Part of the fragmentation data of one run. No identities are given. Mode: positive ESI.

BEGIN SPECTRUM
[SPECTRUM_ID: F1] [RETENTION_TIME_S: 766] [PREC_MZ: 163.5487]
             m/e    Abundance [%]
         80.9884                5
        105.0312              100
        106.0384                9
        118.9370                5
        139.9820               14
        146.0691                6
        150.1069               12
END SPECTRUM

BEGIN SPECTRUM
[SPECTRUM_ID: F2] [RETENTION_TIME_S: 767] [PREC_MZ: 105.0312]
             m/e    Abundance [%]
         77.0364               25
        105.0337              100
END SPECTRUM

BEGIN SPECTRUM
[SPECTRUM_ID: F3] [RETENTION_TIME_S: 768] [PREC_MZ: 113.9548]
             m/e    Abundance [%]
         86.0596                8
         86.0910                6
         90.9459              100
        100.9417               26
        107.9590                7
        108.9572               56
        109.9585                9
END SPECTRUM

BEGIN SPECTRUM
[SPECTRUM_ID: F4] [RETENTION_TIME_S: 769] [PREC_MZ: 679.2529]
             m/e    Abundance [%]
         90.9932                6
        164.9824                6
        220.0027                5
        271.2522                6
        314.2127                5
        337.0254                4
        337.1048               51
        338.1054               13
        365.0771                4
        365.1328              100
        366.0905                4
        366.1379               38
        366.3218                4
        367.1407               11
        468.0706                4
        492.8564                4
        498.9384                5
        557.7006                5
END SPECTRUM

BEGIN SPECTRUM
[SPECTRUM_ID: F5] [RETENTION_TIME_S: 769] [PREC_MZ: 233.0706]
             m/e    Abundance [%]
        105.0332              100
        118.9152               23
        150.9872               13
        165.9869               14
        169.1197               23
        173.0772               14
        178.9229               19
        178.9986               15
        179.1074               16
        186.9348               14
        192.9393               15
        197.0135               26
        198.0103               13
        205.0072               27
        209.0800               13
        216.0307               13
END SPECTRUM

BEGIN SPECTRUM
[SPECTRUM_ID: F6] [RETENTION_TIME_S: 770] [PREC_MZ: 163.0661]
             m/e    Abundance [%]
         83.8963               10
         97.9653                8
        105.0329              100
        117.9750                9
        126.9917                9
        148.0609                9
END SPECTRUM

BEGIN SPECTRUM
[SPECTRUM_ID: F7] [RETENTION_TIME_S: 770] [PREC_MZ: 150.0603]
             m/e    Abundance [%]
         75.0424                6
         95.0481                5
        105.0322              100
        106.0391               15
        108.9604                7
        122.0049                5
        131.9992               15
        135.0013                7
        138.9635                7
        140.9489                8
        150.0623               88
END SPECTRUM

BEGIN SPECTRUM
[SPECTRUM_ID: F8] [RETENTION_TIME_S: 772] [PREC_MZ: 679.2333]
             m/e    Abundance [%]
        308.7707                4
        337.0572                3
        337.1046               47
        338.1039               16
        362.2502                3
        365.1351              100
        366.1440               10
        465.8509                3
        469.0749                4
        470.7141                3
        529.8625                3
        547.0422                4
        555.8840                3
        558.1573                4
        563.3285                3
        567.9119                4
        616.7507                3
        638.0389                3
END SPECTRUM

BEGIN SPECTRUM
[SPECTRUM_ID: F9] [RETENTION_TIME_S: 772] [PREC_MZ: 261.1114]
             m/e    Abundance [%]
         98.9714               10
        105.0313                7
        123.0463               11
        144.9571                6
        150.9805                6
        154.9443                8
        160.9333                7
        161.0530                6
        198.9937                8
        200.9178                7
        218.9339                6
        218.9793               10
        233.9225                5
        243.0578                7
        258.9141                7
        261.1080              100
END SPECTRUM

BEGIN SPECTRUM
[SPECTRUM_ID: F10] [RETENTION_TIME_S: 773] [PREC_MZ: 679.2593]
             m/e    Abundance [%]
        281.0721                3
        307.7985                3
        337.1006               42
        338.1047               13
        365.0766                2
        365.1354              100
        366.1379               29
        367.1400               10
        406.7966                3
        410.8328                2
        434.5264                3
        437.8600                3
        438.8603                3
        487.9346                3
        559.9313                4
        630.0543                2
        632.8384                3
        658.8104                3
END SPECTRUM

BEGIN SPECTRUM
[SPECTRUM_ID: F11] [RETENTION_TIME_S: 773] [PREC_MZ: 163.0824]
             m/e    Abundance [%]
         77.0338                7
         81.0663                7
        105.0322              100
        123.0674               11
        139.9822               13
END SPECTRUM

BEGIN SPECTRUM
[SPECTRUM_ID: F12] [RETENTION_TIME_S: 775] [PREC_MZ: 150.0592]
             m/e    Abundance [%]
         77.0364                7
         95.0450                5
        105.0311              100
        106.0315                7
        148.0282                6
        150.0624               58
END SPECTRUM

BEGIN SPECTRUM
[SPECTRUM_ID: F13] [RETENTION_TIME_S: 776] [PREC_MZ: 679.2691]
             m/e    Abundance [%]
        106.0375                3
        215.0227                2
        280.8575                2
        336.8056                3
        337.0162                3
        337.0692                2
        337.1017               37
        338.1051                5
        339.1159                6
        340.3858                2
        365.1357              100
        366.0662                2
        366.1349               10
        366.1687                4
        440.9445                3
        462.3581                3
        604.0378                3
        623.5614                3
END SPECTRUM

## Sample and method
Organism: Homo sapiens
Instrument: maXis
Preparation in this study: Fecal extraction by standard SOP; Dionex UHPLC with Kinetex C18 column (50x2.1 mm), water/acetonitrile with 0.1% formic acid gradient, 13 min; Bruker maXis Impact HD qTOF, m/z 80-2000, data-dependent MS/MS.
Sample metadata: material: feces
Project: Danone fermentation study
Repository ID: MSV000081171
